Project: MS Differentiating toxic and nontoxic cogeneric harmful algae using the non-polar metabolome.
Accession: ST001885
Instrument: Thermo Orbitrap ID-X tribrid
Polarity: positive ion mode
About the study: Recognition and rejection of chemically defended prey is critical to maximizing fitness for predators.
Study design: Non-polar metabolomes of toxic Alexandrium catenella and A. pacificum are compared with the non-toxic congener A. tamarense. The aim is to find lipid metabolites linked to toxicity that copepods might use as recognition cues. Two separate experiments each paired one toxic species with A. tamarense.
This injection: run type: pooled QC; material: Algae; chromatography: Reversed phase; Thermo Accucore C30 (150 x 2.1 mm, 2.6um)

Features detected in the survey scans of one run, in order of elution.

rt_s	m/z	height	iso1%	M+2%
272	569.456	8.6e5	32	-
272	587.467	7.0e5	-	-
272	313.274	6.8e5	26	-
272	926.266	6.7e5	67	-
272	1242.985	6.2e5	71	-
272	682.541	4.1e6	47	13
272	750.586	1.9e6	39	9
272	568.494	9.0e5	36	-
272	311.237	6.3e5	-	-
273	720.562	3.5e6	50	14
273	1363.060	8.3e5	62	-
273	725.518	7.2e5	-	-
274	848.588	7.1e5	61	-
274	703.452	6.7e5	32	-
274	173.449	6.5e5	-	-
274	756.599	1.4e6	40	13
274	631.540	1.1e6	-	-
275	424.451	4.7e6	28	-
275	1100.339	3.6e6	99	68
275	660.547	1.1e6	14	-
275	1099.318	6.8e5	88	59
276	717.651	8.2e5	44	-
276	736.609	3.0e6	52	13
276	339.289	6.7e5	25	-
277	1129.685	4.0e6	67	30
277	774.609	1.5e6	50	10
277	649.515	5.8e5	-	-
277	754.619	3.1e6	50	13
277	780.635	8.3e5	59	-
278	661.480	1.4e6	47	12
278	684.556	1.2e6	45	13
278	756.556	2.8e6	54	16
278	784.588	9.4e5	46	12
279	797.589	7.8e5	47	-
280	806.614	1.2e6	57	18
280	632.525	3.8e6	45	9
280	478.389	1.1e6	34	-
280	637.480	7.8e5	38	-
280	416.373	5.9e5	28	-
281	550.629	4.2e6	40	8
281	737.512	4.1e6	50	13
281	450.467	1.3e6	28	-
281	707.703	9.6e5	54	15
281	958.677	9.4e5	63	27
281	1028.755	8.2e5	69	29
281	986.708	6.7e5	63	22
281	958.734	6.6e5	63	28
281	934.677	6.0e5	59	-
281	508.582	6.1e5	41	-
282	436.342	1.6e6	-	-
282	649.588	1.5e6	35	-
282	691.635	1.1e6	37	-
282	1036.710	5.7e5	66	22
282	705.651	5.7e5	33	-
282	626.512	4.3e6	42	8
283	949.605	2.2e6	65	18
283	749.677	1.2e6	38	9
283	1138.956	1.0e6	75	-
283	535.433	3.8e6	34	5
283	1047.877	2.9e6	70	24
284	775.693	1.5e6	56	15
284	530.478	6.9e5	45	-
285	987.904	7.5e5	59	28
286	780.575	1.6e6	34	13
286	475.460	1.6e6	33	-
286	936.270	1.2e6	84	-
286	1123.909	6.1e5	89	31
286	880.666	3.3e6	54	17
286	526.567	1.2e6	43	-
286	993.053	1.2e6	61	19
286	843.755	1.1e6	64	19
286	497.515	8.6e5	31	-
286	935.249	6.1e5	69	55
287	498.536	3.1e6	40	5
287	772.594	2.1e6	41	12
287	688.551	1.4e6	56	-
287	1117.985	9.3e5	110	48
287	665.514	7.1e5	64	-
287	710.572	4.5e6	49	12
287	1199.940	1.2e6	88	38
287	589.483	1.2e6	-	-
287	634.541	1.0e6	50	-
287	1063.935	9.0e5	65	-
287	1041.954	8.9e5	76	28
287	1275.972	8.9e5	114	50
287	949.569	7.7e5	72	22
287	571.472	6.6e5	45	-
287	777.549	6.3e5	64	23
287	313.274	5.6e5	-	-
288	806.591	3.4e6	49	12
288	938.268	6.1e5	-	-
289	566.598	1.4e6	37	-
289	580.614	1.1e6	29	-
289	1203.030	9.1e5	58	-
289	1583.145	6.6e5	150	-
290	660.556	7.3e5	54	-
290	1225.956	5.9e5	104	41
290	618.509	5.7e5	47	-
290	1268.956	1.2e6	90	41
290	1344.987	1.1e6	114	50
